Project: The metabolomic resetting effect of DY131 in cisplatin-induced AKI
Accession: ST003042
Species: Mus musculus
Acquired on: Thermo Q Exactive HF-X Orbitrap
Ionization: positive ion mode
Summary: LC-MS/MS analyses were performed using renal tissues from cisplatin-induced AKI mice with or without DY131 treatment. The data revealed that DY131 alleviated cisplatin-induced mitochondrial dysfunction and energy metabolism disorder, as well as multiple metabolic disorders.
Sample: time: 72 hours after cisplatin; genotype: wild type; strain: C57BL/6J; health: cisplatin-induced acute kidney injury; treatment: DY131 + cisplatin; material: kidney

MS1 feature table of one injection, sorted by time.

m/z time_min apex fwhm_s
412.7 2.39 4.8e4 9
265.1 2.39 4.5e4 13
716.5 2.41 3.3e5 24
707.5 2.41 2.3e5 25
90.1 2.41 2.3e5 32
421.3 2.41 1.7e5 9
692.6 2.41 7.8e4 23
141.1 2.41 5.9e4 28
82.0 2.41 5.0e4 7
179.1 2.41 4.0e4 12
209.2 2.42 5.2e4 8
152.1 2.42 4.4e4 24
140.1 2.44 2.6e5 11
118.1 2.44 7.8e4 12
210.2 2.44 4.6e4 9
226.1 2.44 4.5e4 9
603.5 2.44 3.5e4 10
212.1 2.45 2.0e5 8
717.5 2.45 1.7e5 15
89.1 2.45 1.0e5 19
237.2 2.45 7.5e4 15
120.1 2.45 7.3e4 21
340.1 2.47 1.4e5 41
258.1 2.47 9.4e4 15
704.5 2.47 9.0e4 19
116.1 2.47 6.0e4 13
286.1 2.47 4.8e4 18
737.6 2.48 1.6e5 9
235.1 2.48 1.6e5 9
109.1 2.48 1.5e5 18
838.6 2.48 6.4e4 6
298.1 2.48 5.7e4 17
156.1 2.48 3.6e4 9
228.2 2.48 3.4e4 11
326.1 2.50 3.1e5 24
183.1 2.50 3.1e4 9
200.0 2.51 1.4e5 24
401.8 2.51 1.2e5 14
160.1 2.51 1.2e5 21
252.1 2.51 7.8e4 7
127.1 2.51 6.9e4 26
238.1 2.51 3.9e4 14
146.0 2.51 3.5e4 5
401.3 2.53 3.2e5 11
165.1 2.53 2.3e5 21
171.1 2.53 1.7e5 82
260.1 2.53 1.4e5 14
74.1 2.53 1.2e5 10
205.1 2.53 7.8e4 13
303.1 2.53 6.6e4 24
220.1 2.53 6.5e4 27
106.0 2.53 5.6e4 15
250.1 2.53 4.2e4 15
471.1 2.53 3.2e4 6
285.1 2.54 3.0e5 31
138.1 2.54 2.2e5 33
124.1 2.54 1.7e5 9
443.3 2.54 1.6e5 16
81.0 2.54 1.6e5 18
253.1 2.54 1.5e5 8
392.8 2.54 7.5e4 13
196.0 2.54 4.4e4 17
83.1 2.56 3.9e5 23
139.1 2.56 3.3e5 15
140.1 2.56 2.6e5 8
169.1 2.56 2.3e5 37
323.1 2.56 7.4e4 12
186.1 2.56 7.2e4 10
470.1 2.57 1.4e5 19
456.1 2.57 1.3e5 15
95.1 2.57 1.2e5 32
443.8 2.57 8.1e4 11
247.1 2.57 5.3e4 12
96.1 2.57 5.3e4 26
161.1 2.57 4.3e4 6
119.0 2.57 3.9e4 6
866.6 2.59 2.5e5 16
288.3 2.59 1.2e5 34
574.3 2.59 1.2e5 9
178.1 2.59 1.1e5 14
199.2 2.59 5.9e4 40
164.1 2.59 4.5e4 8
151.1 2.60 3.8e5 7
154.1 2.60 2.5e5 9
325.1 2.60 1.4e5 8
283.1 2.60 1.2e5 6
207.2 2.60 7.3e4 8
202.1 2.60 7.0e4 10
438.1 2.60 5.9e4 12
129.1 2.62 3.8e5 22
557.3 2.62 2.6e5 11
290.1 2.62 2.4e5 9
142.1 2.62 9.4e4 39
414.3 2.62 8.1e4 7
249.0 2.62 6.7e4 7
208.2 2.63 2.5e5 9
539.3 2.63 9.5e4 8
159.1 2.63 8.8e4 18
342.3 2.65 3.2e5 6
423.3 2.65 3.1e5 11
98.1 2.65 8.5e4 48
882.6 2.66 1.3e5 4
340.3 2.68 3.7e5 6
339.3 2.68 1.4e5 13
361.3 2.68 1.2e5 10
338.3 2.68 1.1e5 4
256.3 2.69 2.9e5 24
337.3 2.69 1.5e5 13
390.3 2.69 1.2e5 9
860.6 2.71 2.5e5 5
508.3 2.71 1.5e5 4
484.3 2.74 1.5e5 4
583.5 2.75 2.5e5 4
337.3 2.81 2.4e5 7
703.5 2.84 2.2e5 7
86.0 2.84 1.5e5 8
467.3 2.87 1.6e5 6
186.2 2.89 1.9e5 6
90.1 2.92 1.6e5 11
86.1 2.92 1.5e5 8
508.7 2.92 1.3e5 4
147.0 2.93 2.8e5 12
676.5 2.93 1.8e5 4
630.8 2.93 1.7e5 4
820.6 2.93 1.2e5 4
83.1 2.95 3.0e5 9
206.1 2.95 2.9e5 6
245.1 2.95 2.4e5 3
201.0 2.95 2.3e5 25
690.5 2.95 2.0e5 4
539.3 2.95 1.6e5 4
162.1 2.95 1.3e5 5
160.1 2.95 1.3e5 6
489.3 2.95 1.1e5 5
141.0 2.95 8.5e4 5
84.1 2.96 2.8e5 9
678.5 2.96 2.5e5 4
208.2 2.96 2.5e5 16
171.1 2.96 1.7e5 9
822.6 2.96 1.6e5 5
627.5 2.96 1.4e5 5
167.1 2.96 1.4e5 5
303.1 2.96 1.1e5 5
375.1 2.96 1.1e5 5
267.1 2.96 1.1e5 4
95.0 2.96 9.3e4 5
456.1 2.96 8.6e4 5
285.1 2.98 2.4e5 8
140.1 2.98 2.0e5 12
341.3 2.98 2.0e5 4
139.1 2.98 1.9e5 5
140.0 2.98 1.6e5 12
150.1 2.98 1.4e5 9
824.6 2.98 1.3e5 4
153.1 2.98 8.3e4 5
247.1 2.98 8.2e4 5
196.0 2.98 7.6e4 5
97.0 2.99 2.9e5 7
169.1 2.99 2.5e5 6
326.1 2.99 2.0e5 5
286.1 2.99 1.9e5 5
340.1 2.99 1.6e5 6
339.3 2.99 1.4e5 4
288.3 2.99 1.2e5 5
132.1 2.99 1.1e5 4
88.1 2.99 1.0e5 6
80.1 3.09 2.3e5 8
326.1 3.11 3.9e5 4
448.3 3.12 3.2e5 4
177.0 3.15 3.9e5 6
719.1 3.17 3.5e5 5
340.1 3.17 3.4e5 9
102.1 3.17 2.7e5 26
157.0 3.17 2.2e5 8
444.1 3.17 1.6e5 4
874.1 3.17 1.3e5 4
283.0 3.17 1.3e5 4
179.0 3.18 3.9e5 6
363.2 3.18 3.5e5 5
130.2 3.18 3.1e5 4
336.1 3.18 1.7e5 5
553.1 3.18 1.2e5 4
393.0 3.18 1.0e5 4
552.1 3.20 1.1e5 4
555.2 3.20 1.0e5 10
207.0 3.20 9.8e4 6
186.1 3.21 1.6e5 5
192.1 3.21 1.4e5 6
210.0 3.21 1.1e5 6
361.2 3.21 1.0e5 5
147.0 3.23 2.6e5 30
219.1 3.23 1.8e5 15
261.1 3.23 5.7e4 8
83.1 3.25 2.8e5 30
285.1 3.25 2.8e5 19
596.3 3.25 1.9e5 3
272.1 3.25 1.8e5 5
337.1 3.25 1.3e5 15
323.1 3.25 1.3e5 9
238.1 3.25 8.0e4 8
256.3 3.25 7.8e4 4
744.6 3.25 7.8e4 5
284.1 3.25 6.0e4 9
265.1 3.25 5.0e4 17
155.1 3.25 3.6e4 14
326.1 3.26 3.4e5 15
572.3 3.26 2.2e5 4
866.6 3.26 2.1e5 4
257.1 3.26 1.8e5 5
456.1 3.26 9.4e4 5
150.1 3.26 9.0e4 8
247.1 3.26 8.9e4 9
746.6 3.26 6.4e4 8
101.1 3.28 3.7e5 17
169.1 3.28 2.7e5 25
279.2 3.28 1.5e5 5
482.4 3.28 1.4e5 5
132.1 3.28 1.0e5 17
768.6 3.28 9.1e4 9
818.6 3.28 6.6e4 10
554.3 3.29 3.7e5 5
530.3 3.29 2.9e5 4
729.6 3.29 2.9e5 7
97.0 3.29 2.4e5 17
127.1 3.29 9.4e4 15
118.1 3.29 5.2e4 8
253.1 3.29 4.4e4 6
456.4 3.31 3.2e5 4
391.8 3.31 1.7e5 6
231.0 3.31 1.1e5 6
100.1 3.31 9.4e4 26
74.1 3.31 8.0e4 11
370.2 3.31 7.3e4 6
118.1 3.31 7.0e4 41
236.1 3.31 4.4e4 9
80.0 3.31 4.2e4 25
243.1 3.31 3.7e4 12
454.4 3.32 2.3e5 5
248.1 3.32 1.6e5 5
303.1 3.32 1.1e5 19
256.3 3.32 1.1e5 6
242.1 3.32 8.7e4 5
225.0 3.32 8.3e4 10
116.1 3.32 7.1e4 16
220.0 3.34 3.9e5 8
84.1 3.34 3.5e5 36
689.6 3.34 3.4e5 6
129.1 3.34 2.9e5 15
201.0 3.34 2.5e5 18
470.3 3.34 2.5e5 3
723.0 3.34 1.1e5 5
739.5 3.34 8.0e4 6
95.1 3.34 6.7e4 30
204.1 3.34 6.4e4 13
149.1 3.34 5.8e4 14
174.1 3.35 1.9e5 3
288.3 3.35 1.6e5 26
161.1 3.35 1.2e5 17
673.5 3.35 6.9e4 6
353.1 3.35 5.8e4 11
105.0 3.35 4.8e4 7
212.2 3.35 4.1e4 13
317.2 3.37 3.7e5 5
675.5 3.37 1.7e5 8
141.1 3.37 6.0e4 17
109.1 3.37 5.1e4 9
776.6 3.37 4.1e4 6
131.1 3.37 3.5e4 11
833.6 3.38 2.1e5 4
358.3 3.38 1.5e5 6
835.7 3.38 1.1e5 5
315.2 3.38 9.3e4 6
328.2 3.38 9.0e4 6
180.0 3.38 8.1e4 12
267.1 3.38 7.8e4 15
294.1 3.38 5.6e4 5
592.4 3.38 5.6e4 8
799.7 3.40 3.6e5 5
140.1 3.40 1.3e5 22
324.1 3.40 7.3e4 5
156.1 3.40 5.7e4 7
187.1 3.40 5.1e4 15
451.3 3.40 5.1e4 6
783.6 3.41 2.6e5 5
207.1 3.41 1.2e5 13
298.1 3.41 1.2e5 15
355.0 3.41 1.2e5 4
504.3 3.41 1.2e5 4
186.0 3.41 1.1e5 4
153.1 3.41 9.5e4 32
120.1 3.41 8.1e4 23
282.1 3.41 7.7e4 5
339.1 3.41 6.6e4 4
339.2 3.41 6.0e4 11
254.2 3.41 4.0e4 8
356.3 3.43 1.8e5 4
450.8 3.43 8.6e4 5
310.2 3.43 6.7e4 28
462.4 3.43 5.9e4 5
608.4 3.43 5.2e4 6
170.1 3.43 4.1e4 5
436.4 3.46 1.9e5 5
807.6 3.46 1.1e5 12
271.1 3.46 9.6e4 6
717.6 3.47 2.4e5 5
434.3 3.47 2.4e5 4
723.0 3.47 1.8e5 5
715.6 3.47 1.2e5 5
245.2 3.47 1.2e5 4
391.2 3.47 8.3e4 15
438.2 3.47 5.2e4 7
99.0 3.49 3.6e5 20
145.0 3.49 3.5e5 27
391.8 3.49 3.5e5 5
86.1 3.49 3.1e5 13
140.0 3.49 3.0e5 21
741.5 3.49 2.8e5 5
370.3 3.49 2.8e5 5
392.3 3.49 2.4e5 5
722.5 3.49 2.4e5 5
390.8 3.49 2.3e5 5
721.5 3.49 2.2e5 5
722.0 3.49 2.0e5 5
739.5 3.49 1.4e5 5
715.1 3.49 1.1e5 5
394.3 3.49 8.8e4 5
862.6 3.50 1.6e5 4
540.3 3.50 1.3e5 6
734.6 3.50 8.5e4 8
209.2 3.50 5.5e4 27
235.0 3.50 2.8e4 9
183.0 3.52 3.6e5 4
673.5 3.52 2.5e5 3
408.3 3.52 2.5e5 5
368.3 3.52 2.0e5 5
842.6 3.52 9.4e4 3
256.3 3.52 7.6e4 25
262.1 3.52 7.4e4 5
226.2 3.53 2.2e5 13
163.0 3.53 6.6e4 6
237.2 3.53 5.7e4 24
608.5 3.55 1.7e5 4
225.0 3.55 6.6e4 7
176.0 3.55 6.2e4 9
344.3 3.56 3.1e5 4
440.4 3.56 2.5e5 4
122.5 3.56 1.3e5 25
230.1 3.56 5.2e4 5
228.2 3.56 3.8e4 14
885.5 3.58 3.7e5 4
580.4 3.58 3.5e5 4
649.5 3.58 3.0e5 4
585.5 3.58 2.3e5 5
115.1 3.58 1.1e5 7
856.5 3.58 8.8e4 5
323.1 3.59 9.5e4 3
257.1 3.59 3.5e4 6
298.1 3.61 3.7e5 5
166.1 3.61 3.4e5 5
414.4 3.61 3.3e5 3
859.5 3.61 3.0e5 5
883.5 3.61 2.4e5 5
719.6 3.61 1.8e5 5
721.6 3.62 2.3e5 4
861.5 3.62 1.4e5 4
264.1 3.62 1.1e5 7
269.2 3.62 3.9e4 8
584.4 3.64 3.1e5 12
834.5 3.64 2.3e5 8
880.6 3.64 1.5e5 5
187.1 3.64 1.2e5 4
308.0 3.65 2.4e5 4
204.1 3.65 1.8e5 4
562.8 3.65 1.1e5 13
231.2 3.65 8.3e4 5
584.9 3.67 2.2e5 12
562.3 3.67 2.1e5 14
337.3 3.67 1.7e5 4
333.1 3.67 1.5e5 23
89.1 3.67 1.1e5 9
852.6 3.67 1.1e5 6
274.2 3.68 1.8e5 4
316.2 3.68 1.6e5 5
132.1 3.68 1.5e5 7
236.1 3.70 8.9e4 6
573.5 3.70 6.7e4 6
790.6 3.71 3.2e5 6
607.4 3.71 2.0e5 10
762.5 3.73 1.6e5 5
554.4 3.73 1.2e5 4
606.9 3.74 3.3e5 14
577.5 3.74 2.1e5 8
148.0 3.76 2.7e5 8
977.7 3.76 1.4e5 4
95.1 3.78 1.8e5 4
130.1 3.78 1.4e5 7
122.5 3.78 9.7e4 8
585.4 3.78 6.3e4 6
166.0 3.78 5.6e4 8
560.3 3.78 5.1e4 4
